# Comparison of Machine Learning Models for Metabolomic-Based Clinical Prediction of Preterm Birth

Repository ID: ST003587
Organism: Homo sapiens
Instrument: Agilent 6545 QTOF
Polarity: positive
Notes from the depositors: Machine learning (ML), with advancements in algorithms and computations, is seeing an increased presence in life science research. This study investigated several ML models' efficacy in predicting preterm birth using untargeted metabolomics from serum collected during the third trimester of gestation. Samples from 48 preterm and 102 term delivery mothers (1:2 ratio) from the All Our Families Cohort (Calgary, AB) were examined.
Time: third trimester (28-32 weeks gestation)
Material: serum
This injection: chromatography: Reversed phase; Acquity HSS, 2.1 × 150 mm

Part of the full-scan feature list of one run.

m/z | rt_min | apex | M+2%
361.176 | 11.22 | 1.4e3 | -
574.894 | 11.23 | 1.6e3 | -
581.364 | 11.23 | 6.2e2 | -
545.307 | 11.23 | 6.1e2 | -
752.519 | 11.24 | 6.7e2 | -
578.375 | 11.25 | 9.1e2 | -
672.432 | 11.26 | 1.4e3 | -
575.396 | 11.26 | 9.6e2 | -
669.954 | 11.28 | 6.9e2 | -
349.176 | 11.28 | 1.4e3 | -
391.186 | 11.29 | 7.0e2 | -
385.167 | 11.31 | 6.7e2 | -
460.268 | 11.31 | 6.0e2 | -
439.187 | 11.33 | 1.3e3 | 38
211.112 | 11.33 | 6.8e2 | -
460.299 | 11.33 | 3.0e3 | -
509.306 | 11.35 | 1.1e3 | -
555.359 | 11.35 | 3.3e3 | -
460.801 | 11.35 | 1.4e3 | -
552.882 | 11.35 | 1.4e3 | -
361.176 | 11.36 | 1.3e3 | -
457.821 | 11.36 | 9.3e2 | -
321.238 | 11.36 | 8.3e2 | -
505.347 | 11.37 | 7.0e2 | -
555.861 | 11.38 | 1.9e3 | -
650.420 | 11.38 | 1.5e3 | -
647.941 | 11.40 | 8.0e2 | -
707.489 | 11.41 | 1.0e3 | -
649.447 | 11.44 | 8.0e2 | -
315.228 | 11.44 | 6.7e2 | -
313.213 | 11.46 | 4.5e3 | -
479.260 | 11.46 | 1.6e3 | -
336.288 | 11.46 | 8.1e2 | -
327.228 | 11.46 | 4.4e3 | -
350.304 | 11.46 | 1.2e3 | -
628.908 | 11.47 | 1.1e3 | -
533.346 | 11.47 | 2.9e3 | -
605.421 | 11.47 | 1.0e3 | -
530.868 | 11.48 | 1.2e3 | -
438.286 | 11.49 | 1.6e3 | -
561.396 | 11.49 | 1.4e3 | -
531.369 | 11.49 | 8.2e2 | -
628.406 | 11.51 | 1.8e3 | -
303.230 | 11.51 | 1.2e3 | -
353.172 | 11.51 | 7.0e2 | -
625.928 | 11.52 | 8.5e2 | -
325.213 | 11.53 | 2.8e3 | -
348.288 | 11.53 | 1.4e3 | -
438.787 | 11.53 | 7.8e2 | -
517.369 | 11.54 | 1.2e3 | -
743.395 | 11.54 | 8.1e2 | -
473.343 | 11.54 | 1.1e3 | -
233.190 | 11.56 | 7.4e2 | -
385.291 | 11.58 | 7.0e2 | -
429.317 | 11.59 | 1.0e3 | -
603.915 | 11.60 | 7.8e2 | -
511.334 | 11.63 | 2.3e3 | -
512.502 | 11.63 | 2.0e3 | -
606.393 | 11.63 | 1.8e3 | -
508.855 | 11.65 | 9.4e2 | -
448.289 | 11.67 | 1.3e3 | -
511.835 | 11.67 | 1.2e3 | -
606.895 | 11.67 | 1.0e3 | -
416.273 | 11.69 | 6.8e2 | -
228.232 | 11.69 | 6.1e2 | -
509.356 | 11.71 | 6.2e2 | -
549.338 | 11.72 | 2.0e3 | -
493.275 | 11.73 | 2.2e3 | -
581.902 | 11.75 | 7.7e2 | -
429.317 | 11.75 | 6.2e2 | -
679.440 | 11.75 | 6.2e2 | -
584.380 | 11.76 | 1.5e3 | -
486.843 | 11.77 | 6.5e2 | -
315.229 | 11.78 | 1.8e3 | -
297.239 | 11.78 | 1.8e3 | -
489.320 | 11.78 | 1.5e3 | -
341.265 | 11.78 | 1.3e3 | -
584.882 | 11.78 | 9.9e2 | -
385.291 | 11.78 | 7.1e2 | -
332.278 | 11.78 | 1.4e3 | -
199.169 | 11.79 | 2.2e3 | -
111.116 | 11.79 | 1.9e3 | -
481.347 | 11.80 | 8.7e2 | -
465.353 | 11.84 | 9.8e2 | -
303.230 | 11.84 | 7.4e2 | -
313.233 | 11.84 | 8.4e2 | -
359.150 | 11.85 | 1.2e3 | -
657.427 | 11.88 | 6.9e2 | -
103.955 | 11.89 | 2.0e3 | -
562.367 | 11.90 | 1.1e3 | -
279.231 | 11.93 | 1.1e3 | -
105.953 | 11.93 | 9.0e2 | -
347.194 | 11.93 | 8.1e2 | -
336.153 | 11.93 | 7.9e2 | -
559.889 | 11.93 | 6.2e2 | -
364.284 | 11.93 | 6.0e2 | -
337.146 | 11.94 | 1.3e3 | -
487.339 | 11.94 | 9.0e2 | -
473.285 | 11.94 | 2.2e3 | -
335.151 | 11.95 | 3.8e3 | -
496.361 | 11.95 | 1.5e3 | -
146.980 | 11.97 | 3.3e3 | -
466.533 | 11.97 | 1.1e3 | -
467.307 | 11.99 | 8.2e2 | -
467.371 | 11.99 | 9.4e2 | -
118.122 | 11.99 | 9.3e2 | -
540.354 | 12.00 | 7.3e2 | -
311.254 | 12.00 | 1.6e3 | -
374.301 | 12.01 | 7.3e2 | -
635.414 | 12.01 | 6.1e2 | -
540.533 | 12.01 | 2.8e3 | -
355.280 | 12.02 | 1.1e3 | -
512.429 | 12.02 | 1.1e3 | -
511.335 | 12.04 | 1.7e3 | -
498.377 | 12.04 | 1.2e3 | -
497.282 | 12.04 | 1.0e3 | -
619.437 | 12.04 | 8.0e2 | -
475.301 | 12.04 | 4.9e3 | -
509.379 | 12.04 | 2.9e3 | -
531.364 | 12.04 | 1.5e3 | -
463.337 | 12.04 | 1.4e3 | -
327.228 | 12.04 | 8.8e2 | -
460.361 | 12.05 | 2.4e3 | -
326.161 | 12.05 | 1.3e3 | -
459.268 | 12.05 | 4.3e3 | -
226.951 | 12.05 | 2.3e3 | -
533.379 | 12.05 | 2.0e3 | -
487.338 | 12.05 | 1.7e3 | -
491.368 | 12.05 | 1.6e3 | -
513.352 | 12.05 | 1.2e3 | -
140.068 | 12.05 | 1.2e3 | -
575.410 | 12.05 | 1.1e3 | -
489.097 | 12.05 | 7.2e2 | -
432.330 | 12.05 | 6.5e2 | -
527.254 | 12.05 | 6.4e2 | -
461.322 | 12.06 | 1.5e3 | -
90.976 | 12.06 | 1.3e3 | -
421.109 | 12.06 | 1.0e3 | -
485.320 | 12.06 | 9.1e2 | -
537.339 | 12.06 | 1.4e3 | -
557.379 | 12.06 | 9.3e2 | -
394.148 | 12.06 | 6.1e2 | -
507.364 | 12.07 | 1.5e3 | -
535.395 | 12.07 | 8.0e2 | -
555.361 | 12.07 | 6.8e2 | -
485.111 | 12.07 | 2.3e3 | 24
507.291 | 12.09 | 1.9e3 | -
795.484 | 12.09 | 6.1e2 | -
531.379 | 12.09 | 1.3e3 | -
475.337 | 12.10 | 1.3e3 | -
487.356 | 12.12 | 1.2e3 | -
530.366 | 12.12 | 8.2e2 | -
443.332 | 12.13 | 1.3e3 | -
123.091 | 12.15 | 1.3e3 | -
124.087 | 12.17 | 1.1e3 | -
518.341 | 12.19 | 7.4e2 | -
399.306 | 12.20 | 6.9e2 | -
329.246 | 12.21 | 3.9e3 | -
373.210 | 12.24 | 3.6e3 | -
586.429 | 12.24 | 7.1e2 | -
494.564 | 12.25 | 4.9e3 | -
563.354 | 12.25 | 3.1e3 | -
509.380 | 12.25 | 1.8e3 | -
585.335 | 12.25 | 8.6e2 | -
531.363 | 12.25 | 7.9e2 | -
441.198 | 12.26 | 1.1e3 | -
475.337 | 12.26 | 7.4e2 | -
311.150 | 12.26 | 2.2e3 | -
515.369 | 12.26 | 1.2e3 | -
461.322 | 12.27 | 1.2e3 | -
535.395 | 12.28 | 1.8e3 | -
111.020 | 12.28 | 7.0e2 | -
379.137 | 12.28 | 8.7e2 | -
481.348 | 12.29 | 8.3e2 | -
313.146 | 12.31 | 7.7e2 | -
467.275 | 12.32 | 1.6e3 | -
490.352 | 12.32 | 4.3e3 | -
520.579 | 12.33 | 6.7e2 | -
809.500 | 12.34 | 1.4e3 | -
305.246 | 12.37 | 4.1e3 | -
140.068 | 12.37 | 1.6e3 | -
487.337 | 12.37 | 1.4e3 | -
557.378 | 12.37 | 1.1e3 | -
513.352 | 12.37 | 1.1e3 | -
485.321 | 12.37 | 9.6e2 | -
417.197 | 12.37 | 8.9e2 | -
349.210 | 12.38 | 1.9e3 | -
539.368 | 12.38 | 7.7e2 | -
511.335 | 12.38 | 7.5e2 | -
365.159 | 12.38 | 7.1e2 | -
429.153 | 12.40 | 9.3e2 | -
381.203 | 12.41 | 1.0e3 | -
508.579 | 12.41 | 6.7e2 | -
576.330 | 12.42 | 6.3e2 | -
357.238 | 12.43 | 7.1e2 | -
98.961 | 12.44 | 2.5e3 | -
145.954 | 12.44 | 9.5e2 | -
139.987 | 12.44 | 8.7e2 | -
99.968 | 12.44 | 1.1e3 | -
140.995 | 12.44 | 8.7e2 | -
